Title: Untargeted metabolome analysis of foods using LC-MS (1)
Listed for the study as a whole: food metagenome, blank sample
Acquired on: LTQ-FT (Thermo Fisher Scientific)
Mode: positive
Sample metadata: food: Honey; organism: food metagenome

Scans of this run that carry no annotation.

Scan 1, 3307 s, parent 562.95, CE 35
544.506 ... 999
392.123 ... 420
499.593 ... 415
459.397 ... 295
553.783 ... 263
522.844 ... 255
545.384 ... 216
558.773 ... 206
532.322 ... 206
247.090 ... 192

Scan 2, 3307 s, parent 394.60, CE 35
377.247 ... 999
376.200 ... 705
380.057 ... 277
359.419 ... 259
366.446 ... 167
335.317 ... 137
350.406 ... 113
346.986 ... 112
215.152 ... 104
309.212 ... 96

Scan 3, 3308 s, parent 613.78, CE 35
596.154 ... 999
595.365 ... 931
493.357 ... 675
553.447 ... 667
577.452 ... 471
279.057 ... 438
605.171 ... 428
555.206 ... 417
517.542 ... 303
567.379 ... 236

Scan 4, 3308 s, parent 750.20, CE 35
571.507 ... 999
564.070 ... 921
714.480 ... 649
498.677 ... 522
731.403 ... 515
483.949 ... 479
711.007 ... 337
450.735 ... 273

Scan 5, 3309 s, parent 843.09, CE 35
816.064 ... 999
830.380 ... 898
794.131 ... 758
825.504 ... 739
659.380 ... 593
824.654 ... 552
490.756 ... 356
401.772 ... 307
740.647 ... 299
789.534 ... 297

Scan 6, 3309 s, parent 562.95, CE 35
545.400 ... 999
544.728 ... 795
242.113 ... 719
473.345 ... 611
517.988 ... 528
553.327 ... 474
482.087 ... 457
516.479 ... 447
339.342 ... 401
394.061 ... 366

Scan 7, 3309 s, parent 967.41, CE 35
915.367 ... 999
952.455 ... 521
940.583 ... 359
804.905 ... 290
857.084 ... 258
895.473 ... 247
492.482 ... 239
463.011 ... 151
942.272 ... 129
893.885 ... 74

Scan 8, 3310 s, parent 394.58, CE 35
377.243 ... 999
376.194 ... 698
358.903 ... 325
341.132 ... 112
334.978 ... 111
345.240 ... 100
350.316 ... 86
308.039 ... 66
347.384 ... 64
153.111 ... 62

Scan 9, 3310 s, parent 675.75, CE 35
658.364 ... 999
657.268 ... 711
631.423 ... 580
639.312 ... 249
429.203 ... 201
640.366 ... 184
614.536 ... 176
517.019 ... 162
550.297 ... 158
528.236 ... 157

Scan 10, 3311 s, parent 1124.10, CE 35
991.036 ... 999
1114.837 ... 513
1062.919 ... 485
971.961 ... 435
1106.926 ... 285
891.024 ... 239
852.357 ... 229
992.280 ... 219
892.272 ... 201
790.033 ... 154

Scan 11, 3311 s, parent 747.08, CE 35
652.560 ... 999
729.067 ... 657
399.410 ... 564
512.325 ... 519
657.434 ... 518
711.532 ... 419
408.374 ... 391
558.538 ... 380
618.579 ... 371
703.343 ... 345

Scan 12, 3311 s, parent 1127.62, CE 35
1109.545 ... 999

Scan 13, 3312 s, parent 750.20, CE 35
732.094 ... 999
714.261 ... 631
689.708 ... 504
594.151 ... 496
587.147 ... 486
640.578 ... 399
659.669 ... 390
605.268 ... 376
733.311 ... 362
468.336 ... 318

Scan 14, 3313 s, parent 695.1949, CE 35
676.881 ... 999
563.115 ... 654
677.534 ... 559
651.294 ... 302
686.149 ... 263
659.127 ... 261
453.244 ... 194
524.461 ... 181
533.054 ... 175
658.358 ... 144

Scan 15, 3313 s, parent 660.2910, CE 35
498.523 ... 999
466.472 ... 480
484.373 ... 342
480.444 ... 287
642.381 ... 117
497.915 ... 79
524.032 ... 59

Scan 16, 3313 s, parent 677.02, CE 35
659.324 ... 999
425.279 ... 534
650.336 ... 187
341.295 ... 137
642.326 ... 133
357.013 ... 90
461.364 ... 86
596.505 ... 85
328.017 ... 70

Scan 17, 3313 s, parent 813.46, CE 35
376.175 ... 999
714.120 ... 861
540.419 ... 673
795.559 ... 639
652.445 ... 480
649.932 ... 417
548.128 ... 370
622.384 ... 340
783.617 ... 328
437.292 ... 327

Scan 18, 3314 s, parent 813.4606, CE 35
723.651 ... 999
596.092 ... 838
633.589 ... 762
717.756 ... 556
525.387 ... 514
781.193 ... 482
693.212 ... 481
767.016 ... 358
795.350 ... 358
752.873 ... 340

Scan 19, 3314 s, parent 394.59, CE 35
377.325 ... 999
376.141 ... 825
335.034 ... 219
358.262 ... 188
317.279 ... 155
386.288 ... 128
350.309 ... 117
341.219 ... 109
359.040 ... 107
322.248 ... 103

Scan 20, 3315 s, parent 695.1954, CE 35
677.398 ... 999
474.564 ... 158
431.102 ... 141
515.423 ... 117
633.666 ... 105
249.082 ... 104
471.679 ... 85
579.395 ... 84
437.220 ... 75
575.037 ... 73

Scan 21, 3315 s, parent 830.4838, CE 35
810.867 ... 999
812.722 ... 972
708.120 ... 639
746.585 ... 377
799.731 ... 361
547.973 ... 324
798.021 ... 308
659.218 ... 306
652.300 ... 280
522.252 ... 243

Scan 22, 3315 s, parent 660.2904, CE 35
498.382 ... 999
466.420 ... 714
484.433 ... 379
642.606 ... 161
576.010 ... 76
480.430 ... 76
613.774 ... 75
572.554 ... 71
479.784 ... 62
628.958 ... 51

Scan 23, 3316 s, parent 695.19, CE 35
676.991 ... 999
562.507 ... 122
659.391 ... 115
563.335 ... 107
517.909 ... 91
583.637 ... 90
515.622 ... 85
521.355 ... 76
340.987 ... 64
381.966 ... 55

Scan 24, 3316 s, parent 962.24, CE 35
944.480 ... 999
738.446 ... 503
503.426 ... 271

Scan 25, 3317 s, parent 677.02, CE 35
658.750 ... 999
594.347 ... 582
206.182 ... 521
497.358 ... 344
341.137 ... 297
480.676 ... 294
476.267 ... 275
659.470 ... 255
604.250 ... 216
640.021 ... 208

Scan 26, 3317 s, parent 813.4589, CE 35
777.438 ... 999
645.389 ... 779
795.158 ... 599
648.421 ... 348
464.018 ... 295
635.018 ... 200
693.449 ... 198
598.466 ... 142
651.832 ... 117
704.074 ... 117

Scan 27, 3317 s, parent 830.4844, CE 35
812.461 ... 999
811.661 ... 706
807.722 ... 484
730.373 ... 406
650.147 ... 361
814.810 ... 338
557.038 ... 332
813.607 ... 322
800.539 ... 319
735.086 ... 311

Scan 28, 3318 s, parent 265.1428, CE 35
209.008 ... 999
247.076 ... 998
205.109 ... 641
229.163 ... 423
201.151 ... 222
181.102 ... 171
219.168 ... 160
163.094 ... 153
187.224 ... 133
191.096 ... 116

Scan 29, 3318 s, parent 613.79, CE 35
577.470 ... 999
490.375 ... 918
552.014 ... 683
433.384 ... 526
494.358 ... 491
461.952 ... 434
465.497 ... 416
288.327 ... 390
567.249 ... 378
551.300 ... 351

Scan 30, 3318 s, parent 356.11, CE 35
338.147 ... 999
161.081 ... 787
320.172 ... 529
162.033 ... 474
163.081 ... 290
314.218 ... 179
339.293 ... 109
326.143 ... 108
132.982 ... 85
310.218 ... 80
